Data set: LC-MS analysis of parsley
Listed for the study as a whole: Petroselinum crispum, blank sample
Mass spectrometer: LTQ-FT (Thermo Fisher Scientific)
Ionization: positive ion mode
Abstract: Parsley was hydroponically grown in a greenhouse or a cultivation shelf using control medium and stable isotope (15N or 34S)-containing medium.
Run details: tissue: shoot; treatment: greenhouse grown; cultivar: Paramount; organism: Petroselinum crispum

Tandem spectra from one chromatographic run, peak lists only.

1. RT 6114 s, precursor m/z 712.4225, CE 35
207.0341 42
208.1585 18
209.1550 48
218.9059 25
221.1379 55
222.2160 49
223.1230 31
223.8940 17
235.0035 34
235.8760 39
237.1135 31
251.0835 50
252.1281 49
253.0669 100
254.0643 39
262.9591 16
264.0733 54
264.9885 41
266.1395 28
267.9932 18
279.1000 20
306.9104 38
309.0238 26
309.9412 27
322.7623 34
323.9663 22
325.0898 34
352.1689 28
367.0589 19
368.1016 16
369.1152 26
373.3633 21
410.9545 20
451.3999 77
602.5262 28
611.4299 30

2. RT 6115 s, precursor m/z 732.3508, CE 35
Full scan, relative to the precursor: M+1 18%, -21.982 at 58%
231.2710 44
287.0547 17
293.2128 15
400.8502 9
445.3707 21
451.5395 12
453.4365 21
454.3630 27
455.4960 6
463.4025 12
481.3852 18
489.4598 7
499.4458 22
503.7621 35
513.3674 13
519.4503 100
520.2714 10
539.6902 10
597.5400 24
599.0745 6
613.7089 13
619.3524 21
637.6282 25
656.8208 14
657.5650 18
671.8815 29
673.2207 16
674.4351 16
675.8501 8
685.9593 15
713.8716 83

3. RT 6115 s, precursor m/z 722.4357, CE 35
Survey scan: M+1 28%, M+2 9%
207.0020 39
218.9335 43
221.1147 69
221.9802 20
235.0275 70
236.1477 3
237.0970 3
238.9994 5
251.0184 100
252.0915 12
261.0714 4
263.0409 83
263.9667 14
264.9857 23
278.8603 15
280.0968 3
295.0132 18
306.9306 26
308.3114 4
309.2774 14
310.2144 7
322.9235 12
348.9961 6
350.2156 3
350.9250 7
365.3561 3
367.1084 18
395.0305 9
429.0005 4
438.7650 3
525.1974 3
531.7121 3
565.1660 3
601.1215 4
662.5444 3
704.8796 9

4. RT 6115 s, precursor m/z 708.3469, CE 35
207.0416 26
217.1316 2
219.0193 31
221.0629 25
235.0054 52
236.9579 7
251.0296 100
260.9495 1
263.0268 62
265.1595 14
278.9245 23
294.9636 15
307.1388 9
308.7896 7
322.3940 4
323.0868 30
324.8476 3
338.8623 4
350.1678 3
350.8862 11
365.2684 5
366.9394 29
369.1325 1
410.8252 11
411.6903 1
412.7785 3
438.6743 2
468.9793 1
495.3859 3
510.0776 1
511.1907 3
601.1873 8

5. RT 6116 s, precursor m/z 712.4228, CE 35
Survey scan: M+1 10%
206.9116 27
208.9124 22
218.8361 31
219.9098 32
220.9759 80
222.0300 32
223.0099 71
224.1227 36
235.0215 72
236.0133 47
237.0453 35
251.1233 51
252.1307 68
253.0015 100
254.0506 63
263.0391 83
264.3069 37
265.1346 63
266.0203 50
267.0981 32
279.0598 22
296.9147 39
308.8744 30
322.6658 51
324.7996 21
326.0991 65
341.4099 20
352.9452 21
363.1851 49
366.4324 32
407.3082 35
414.0851 22
451.2844 25
566.9249 26
637.6072 25
655.5131 24

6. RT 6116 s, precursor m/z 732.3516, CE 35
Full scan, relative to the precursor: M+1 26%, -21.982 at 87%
220.9702 22
224.9717 22
270.1994 18
291.2753 23
303.3596 13
379.8975 18
453.4160 62
454.2544 12
461.0175 26
475.6732 26
486.4099 22
494.4661 27
519.4368 84
521.9470 20
532.5276 38
567.2826 11
587.3493 15
595.7086 24
598.3099 46
601.4688 16
619.6623 40
629.5087 15
631.6704 41
643.8359 19
645.7131 33
671.7246 100
673.5108 74
683.8309 13
686.6358 9
713.4791 96
714.2861 11

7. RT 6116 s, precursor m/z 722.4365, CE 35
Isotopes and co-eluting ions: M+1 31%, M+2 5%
207.0642 26
208.1012 7
219.0042 41
221.0697 74
222.0713 14
235.0292 42
235.9601 3
237.0114 7
238.0108 4
238.8152 3
249.1001 3
251.1733 100
252.1300 6
260.9633 6
263.0388 79
264.0101 19
264.9628 23
265.9651 4
278.9917 17
280.0549 4
289.0204 3
294.7775 12
307.3758 9
308.2455 4
309.0237 17
322.9353 17
339.0279 4
350.7725 11
365.1384 3
367.0241 14
410.9318 3
429.3959 3
600.6968 3
601.6201 3
662.5816 4
705.6857 8

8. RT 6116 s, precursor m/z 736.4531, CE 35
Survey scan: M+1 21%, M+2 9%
218.9335 55
221.0077 68
235.0469 31
249.0213 29
250.9808 72
263.0018 67
264.9840 31
281.1942 30
307.1045 23
309.0527 10
322.9849 15
346.1937 16
361.9825 17
367.1258 24
483.2460 15
497.5511 20
517.5886 14
528.4880 11
529.5557 14
545.4069 11
563.9995 12
581.3242 11
601.4799 19
602.2643 9
630.6843 13
633.7250 20
647.4954 14
653.2898 12
655.7275 15
675.4215 14
676.7085 14
677.5338 27
679.4517 10
699.5674 16
717.4401 100
718.5855 46

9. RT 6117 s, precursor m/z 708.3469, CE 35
207.1052 31
219.0157 44
221.1563 32
235.0704 68
237.0350 13
246.9534 2
251.0837 100
260.8445 1
261.9352 1
263.0792 66
264.9960 16
278.8561 25
288.8424 4
295.0321 7
305.2466 6
306.8749 16
308.8927 13
311.0430 2
323.0255 28
325.0299 6
335.2444 1
338.7106 3
349.0845 2
350.7849 17
365.2495 1
366.9427 27
382.9646 1
391.0392 1
410.9956 10
412.9854 3
425.3140 1
429.2313 8
438.9661 7
469.0705 2
600.8288 19
607.5756 2

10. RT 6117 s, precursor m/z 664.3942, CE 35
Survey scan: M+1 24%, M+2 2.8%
189.0807 2
190.9899 11
207.0541 15
219.0182 12
221.0389 16
234.9738 25
251.1155 28
263.0177 26
265.1413 3
279.1402 8
295.0667 6
306.9007 8
309.0605 2
321.0745 1
322.8818 17
336.7181 2
346.7841 2
365.3264 1
366.9820 9
385.2488 2
466.9564 1
495.2763 3
496.3065 4
551.2586 42
552.3010 14
556.8874 5
603.5078 1
607.2744 100
608.4202 37
619.6149 1
645.5830 2
646.5753 2

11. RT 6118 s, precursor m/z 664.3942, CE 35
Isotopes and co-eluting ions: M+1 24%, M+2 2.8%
191.1836 5
204.0282 1
219.2039 9
220.2617 5
221.0295 6
235.1724 3
235.9541 2
250.9046 7
252.2903 1
261.3163 3
263.0763 9
263.9332 4
265.1342 2
279.8912 4
295.1771 3
296.0924 4
307.3718 1
309.8583 2
324.0455 4
352.0535 2
406.1421 3
407.1804 2
413.3295 3
497.3453 3
535.2404 3
544.6911 2
552.3472 24
553.3401 33
558.4135 1
563.0000 4
579.2854 2
608.2284 37
609.3692 100
646.5450 2
647.4921 1
648.5377 8

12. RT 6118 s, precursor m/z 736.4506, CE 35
207.0464 17
218.8906 32
221.0227 43
235.0126 32
236.7916 11
251.1254 61
262.9915 38
264.9784 20
279.1159 31
309.1107 25
311.1647 11
319.6964 15
323.1708 11
351.1501 9
371.0201 19
376.1976 9
379.4142 24
389.3499 11
463.4630 10
500.7218 10
509.3964 12
580.5169 18
589.3317 14
595.7933 9
623.1488 9
646.4523 13
647.8043 42
667.4140 10
675.6590 21
676.4460 16
677.6552 16
687.6033 18
699.4102 14
704.7717 14
717.6173 100
718.6517 21
